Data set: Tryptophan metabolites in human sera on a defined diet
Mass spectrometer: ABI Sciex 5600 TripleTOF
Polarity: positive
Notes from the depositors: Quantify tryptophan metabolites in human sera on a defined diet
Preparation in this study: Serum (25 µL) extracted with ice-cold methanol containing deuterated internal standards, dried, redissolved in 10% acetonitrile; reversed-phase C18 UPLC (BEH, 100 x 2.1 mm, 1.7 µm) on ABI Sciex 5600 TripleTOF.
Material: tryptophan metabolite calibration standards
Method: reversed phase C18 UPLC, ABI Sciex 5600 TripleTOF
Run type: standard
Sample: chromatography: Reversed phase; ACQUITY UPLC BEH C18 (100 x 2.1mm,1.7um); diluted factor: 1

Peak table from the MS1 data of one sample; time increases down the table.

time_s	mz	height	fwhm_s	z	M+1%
764	197.102	1.5e2	37	-	-
764	153.107	1.4e2	28	-	-
764	204.162	9.6e1	30	-	-
764	137.109	9.2e1	37	-	-
764	339.215	8.1e1	14	-	-
764	167.161	7.8e1	25	-	-
766	221.177	2.0e2	53	-	-
766	159.167	1.6e2	7	-	-
766	347.224	1.4e2	14	-	-
766	271.185	1.1e2	23	-	-
766	249.175	1.0e2	25	-	-
766	192.160	9.7e1	14	-	-
766	57.938	5.3e1	32	-	-
768	353.206	1.2e2	21	-	-
768	129.080	9.2e1	25	-	-
768	207.121	6.1e1	11	-	-
768	121.041	4.8e1	16	-	-
771	183.099	1.9e2	21	-	-
771	199.118	1.8e2	18	-	-
771	323.221	1.6e2	16	-	-
771	267.152	1.4e2	18	-	-
771	179.163	1.2e2	21	-	-
771	237.139	1.1e2	16	-	-
771	207.197	1.1e2	23	-	-
771	155.093	9.6e1	18	-	-
771	395.218	9.4e1	23	-	-
771	186.242	6.9e1	23	-	-
771	159.131	5.6e1	25	-	-
771	110.018	5.1e1	28	-	-
771	363.123	4.9e1	28	-	-
775	236.196	2.4e2	32	-	-
775	311.186	2.0e2	16	-	-
775	313.183	1.9e2	25	-	-
775	268.135	1.7e2	14	-	-
775	237.211	1.5e2	11	-	-
775	153.143	1.4e2	18	-	-
775	273.200	1.4e2	39	-	-
775	319.227	1.3e2	21	-	-
775	309.209	1.2e2	14	-	-
775	209.105	1.2e2	25	-	-
775	441.361	1.2e2	18	-	-
775	177.128	1.1e2	28	-	-
775	367.346	1.1e2	28	-	-
775	249.139	1.0e2	37	-	-
775	270.311	1.0e2	28	-	-
775	135.130	9.1e1	41	-	-
775	240.223	8.4e1	18	-	-
777	269.208	2.0e2	28	-	-
777	183.158	1.9e2	14	-	-
777	164.162	1.8e2	28	-	-
777	383.348	1.7e2	28	-	-
777	169.103	1.5e2	11	-	-
777	229.169	1.2e2	25	-	-
777	353.236	1.2e2	14	-	-
777	299.294	1.2e2	14	-	-
777	195.158	1.2e2	11	-	-
777	314.188	1.2e2	21	-	-
777	181.108	1.1e2	25	-	-
777	281.208	1.0e2	18	-	-
777	266.205	1.0e2	41	-	-
777	305.250	9.8e1	34	-	-
777	206.114	9.4e1	21	-	-
777	265.175	9.1e1	25	-	-
777	255.260	8.6e1	23	-	-
777	196.124	8.5e1	23	-	-
777	233.181	7.8e1	16	-	-
777	191.091	7.7e1	18	-	-
777	338.386	7.7e1	11	-	-
777	127.972	7.6e1	16	-	-
777	125.120	6.5e1	32	-	-
777	119.099	5.6e1	16	-	-
777	213.210	5.1e1	18	-	-
782	211.194	2.2e2	55	-	-
782	234.119	2.1e2	25	-	-
782	171.119	2.0e2	57	-	-
782	327.051	1.9e2	16	-	-
782	293.207	1.8e2	14	-	-
782	293.174	1.6e2	41	-	-
782	183.122	1.5e2	25	-	-
782	351.224	1.5e2	25	-	-
782	315.213	1.4e2	32	-	-
782	262.179	1.3e2	14	-	-
782	125.975	1.1e2	16	-	-
782	255.189	1.1e2	14	-	-
782	281.173	1.1e2	23	-	-
782	409.273	1.0e2	28	-	-
782	109.092	1.0e2	11	-	-
782	197.140	9.8e1	46	-	-
782	239.266	9.0e1	28	-	-
782	92.044	7.6e1	14	-	-
782	143.120	5.8e1	16	-	-
791	285.239	2.0e2	18	-	-
791	167.162	8.0e1	11	-	-
791	227.190	7.0e1	23	-	-
794	251.156	2.1e2	53	-	-
794	199.191	1.9e2	37	-	-
794	111.127	1.8e2	9	-	-
794	135.093	1.1e2	44	-	-
794	223.156	1.0e2	11	-	-
794	127.125	9.4e1	23	-	-
794	97.073	8.7e1	37	-	-
794	205.179	7.4e1	25	-	-
794	137.145	6.1e1	28	-	-
796	269.167	2.3e2	18	-	-
796	237.173	2.3e2	28	-	-
796	157.099	2.3e2	32	-	-
796	245.108	2.3e2	14	-	-
796	277.176	2.2e2	23	-	-
796	335.262	2.2e2	30	-	-
796	241.280	2.2e2	14	-	-
796	123.093	2.1e2	18	-	-
796	118.097	2.1e2	28	-	-
796	307.194	2.1e2	21	-	-
796	301.182	2.1e2	9	-	-
796	341.137	2.1e2	23	-	-
796	373.321	2.0e2	14	-	-
796	95.057	2.0e2	18	-	-
796	300.181	2.0e2	18	-	-
796	141.009	1.9e2	21	-	-
796	349.227	1.9e2	21	-	-
796	242.312	1.8e2	46	-	-
796	273.200	1.8e2	37	-	-
796	218.137	1.8e2	85	-	-
796	227.226	1.8e2	16	-	-
796	397.315	1.8e2	14	-	-
796	285.165	1.8e2	18	-	-
796	213.135	1.7e2	34	-	-
796	281.208	1.7e2	21	-	-
796	301.112	1.7e2	37	-	-
796	237.208	1.7e2	14	-	-
796	194.140	1.7e2	30	-	-
796	265.209	1.6e2	23	-	-
796	117.945	1.6e2	21	-	-
796	204.160	1.6e2	11	-	-
796	241.209	1.5e2	18	-	-
796	351.295	1.5e2	28	-	-
796	207.159	1.5e2	21	-	-
796	243.151	1.5e2	23	-	-
796	251.125	1.5e2	16	-	-
796	145.969	1.4e2	41	-	-
796	271.219	1.4e2	18	-	-
796	235.124	1.4e2	21	-	-
796	165.108	1.4e2	18	-	-
796	141.997	1.4e2	23	-	-
796	103.965	1.3e2	28	-	-
796	337.241	1.2e2	23	-	-
796	237.136	1.2e2	34	-	-
796	175.167	1.1e2	14	-	-
796	341.004	1.1e2	9	-	-
796	339.222	1.0e2	7	-	-
796	414.283	9.8e1	14	-	-
796	283.150	9.6e1	34	-	-
796	139.053	9.5e1	28	-	-
796	121.040	9.4e1	37	-	-
796	135.130	9.3e1	18	-	-
796	109.075	8.4e1	23	-	-
796	229.241	8.2e1	16	-	-
796	84.952	7.8e1	30	-	-
798	224.096	1.3e2	23	-	-
800	136.075	2.1e2	37	-	-
800	117.970	2.0e2	28	-	-
800	187.081	2.0e2	28	-	-
800	201.096	1.3e2	21	-	-
800	335.226	1.2e2	18	-	-
800	255.153	1.1e2	25	-	-
800	125.105	1.1e2	34	-	-
800	177.184	1.1e2	14	-	-
800	253.135	1.1e2	21	-	-
800	174.101	1.0e2	11	-	-
800	333.247	9.4e1	16	-	-
800	169.139	5.5e1	18	-	-
803	70.996	1.9e2	28	-	-
803	199.117	1.9e2	23	-	-
803	259.196	1.7e2	37	-	-
803	209.177	1.6e2	18	-	-
803	178.179	1.5e2	16	-	-
803	221.179	1.3e2	37	-	-
803	151.127	1.2e2	85	-	-
803	141.105	8.5e1	16	-	-
803	56.015	7.9e1	46	-	-
803	167.122	7.3e1	14	-	-
803	149.110	7.2e1	32	-	-
803	122.976	6.3e1	11	-	-
805	337.203	1.7e2	25	-	-
805	235.159	1.4e2	28	-	-
805	384.367	1.3e2	18	-	-
805	367.221	1.1e2	14	-	-
805	301.178	1.1e2	16	-	-
805	213.208	1.1e2	44	-	-
805	161.116	9.7e1	21	-	-
805	90.984	8.7e1	21	-	-
805	129.081	8.2e1	23	-	-
805	167.052	7.1e1	14	-	-
805	113.069	6.7e1	21	-	-
805	205.144	6.2e1	11	-	-
805	130.172	5.9e1	14	-	-
807	181.108	1.4e2	48	-	-
807	166.008	1.3e2	9	-	-
807	185.005	1.1e2	30	-	-
807	257.278	1.1e2	46	-	-
